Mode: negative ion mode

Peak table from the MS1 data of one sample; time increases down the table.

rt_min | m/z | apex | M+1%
0.14 | 307.789 | 1.5e1 | -
0.14 | 448.665 | 1.0e1 | -
0.14 | 481.685 | 4.1e0 | -
0.15 | 320.758 | 1.0e1 | -
0.17 | 778.573 | 4.1e0 | -
0.19 | 219.835 | 6.1e0 | -
0.20 | 258.823 | 9.1e0 | -
0.20 | 309.781 | 9.0e0 | -
0.22 | 102.945 | 1.2e1 | -
0.24 | 140.899 | 1.6e1 | -
0.24 | 361.719 | 6.7e0 | -
0.24 | 627.683 | 6.7e0 | -
0.24 | 319.757 | 4.1e0 | -
0.26 | 270.867 | 7.1e0 | -
0.27 | 142.894 | 1.0e1 | -
0.29 | 143.896 | 1.6e1 | -
0.29 | 778.573 | 4.1e0 | -
0.31 | 308.781 | 1.6e1 | -
0.31 | 253.840 | 5.1e0 | -
0.31 | 404.716 | 4.1e0 | -
0.31 | 522.656 | 3.6e0 | -
0.32 | 496.743 | 7.1e0 | -
0.32 | 192.893 | 5.1e0 | -
0.34 | 452.678 | 1.0e1 | -
0.34 | 308.880 | 9.1e0 | -
0.36 | 144.894 | 1.5e1 | -
0.36 | 116.928 | 6.6e0 | -
0.39 | 477.702 | 4.1e0 | -
0.41 | 142.896 | 1.0e1 | -
0.43 | 401.811 | 1.1e1 | -
0.43 | 402.790 | 7.9e0 | -
0.44 | 187.943 | 6.1e0 | -
0.44 | 175.869 | 3.0e0 | -
0.46 | 220.830 | 1.7e1 | -
0.46 | 309.802 | 9.5e0 | -
0.49 | 247.939 | 1.6e1 | -
0.49 | 298.800 | 8.3e0 | -
0.51 | 292.809 | 5.1e0 | -
0.53 | 146.936 | 1.2e1 | -
0.53 | 492.753 | 1.0e1 | -
0.53 | 103.922 | 7.1e0 | -
0.54 | 461.774 | 6.5e0 | -
0.54 | 527.711 | 4.1e0 | -
0.56 | 393.831 | 9.1e0 | -
0.56 | 259.829 | 5.1e0 | -
0.56 | 264.826 | 5.1e0 | -
0.58 | 224.826 | 4.1e0 | -
0.60 | 192.892 | 1.2e1 | -
0.60 | 362.717 | 9.1e0 | -
0.60 | 102.931 | 6.5e0 | -
0.61 | 154.942 | 3.0e0 | -
0.65 | 137.008 | 1.7e1 | -
0.65 | 140.900 | 1.4e1 | -
0.65 | 381.773 | 9.1e0 | -
1.04 | 463.928 | 1.7e1 | -
1.04 | 814.924 | 1.5e1 | -
1.07 | 143.900 | 1.3e1 | -
1.09 | 315.953 | 1.6e1 | -
1.09 | 247.942 | 1.2e1 | -
1.11 | 359.935 | 1.7e1 | -
1.11 | 399.785 | 1.6e1 | -
1.11 | 624.973 | 1.4e1 | -
1.11 | 116.008 | 1.2e1 | -
1.12 | 358.901 | 1.3e1 | -
1.24 | 144.898 | 1.3e1 | -
1.33 | 218.915 | 1.6e1 | -
1.34 | 137.010 | 1.7e1 | -
1.36 | 559.923 | 1.4e1 | -
1.39 | 308.786 | 1.3e1 | -
1.41 | 562.920 | 1.5e1 | -
1.51 | 452.040 | 1.7e1 | -
1.51 | 541.961 | 1.7e1 | -
1.56 | 763.220 | 1.1e1 | -
1.60 | 306.784 | 1.6e1 | -
1.60 | 301.947 | 1.4e1 | -
1.60 | 303.781 | 1.2e1 | -
1.60 | 611.976 | 9.1e0 | -
1.62 | 307.792 | 1.3e1 | -
1.62 | 408.783 | 8.1e0 | -
1.65 | 501.858 | 1.5e1 | -
1.65 | 394.824 | 1.3e1 | -
1.67 | 722.780 | 1.1e1 | -
1.70 | 476.716 | 6.1e0 | -
1.72 | 146.900 | 1.7e1 | -
1.72 | 140.900 | 1.4e1 | -
1.72 | 116.927 | 6.1e0 | -
1.75 | 217.821 | 7.1e0 | -
1.77 | 238.865 | 6.1e0 | -
1.79 | 533.738 | 7.1e0 | -
1.79 | 449.817 | 5.1e0 | -
1.79 | 128.032 | 4.1e0 | -
1.80 | 220.830 | 1.0e1 | -
1.80 | 548.771 | 6.1e0 | -
1.82 | 188.885 | 1.0e1 | -
1.84 | 146.895 | 1.6e1 | -
1.84 | 116.931 | 7.1e0 | -
1.87 | 361.728 | 6.1e0 | -
1.92 | 143.899 | 1.4e1 | -
1.92 | 341.103 | 1.2e1 | -
1.94 | 247.937 | 1.7e1 | -
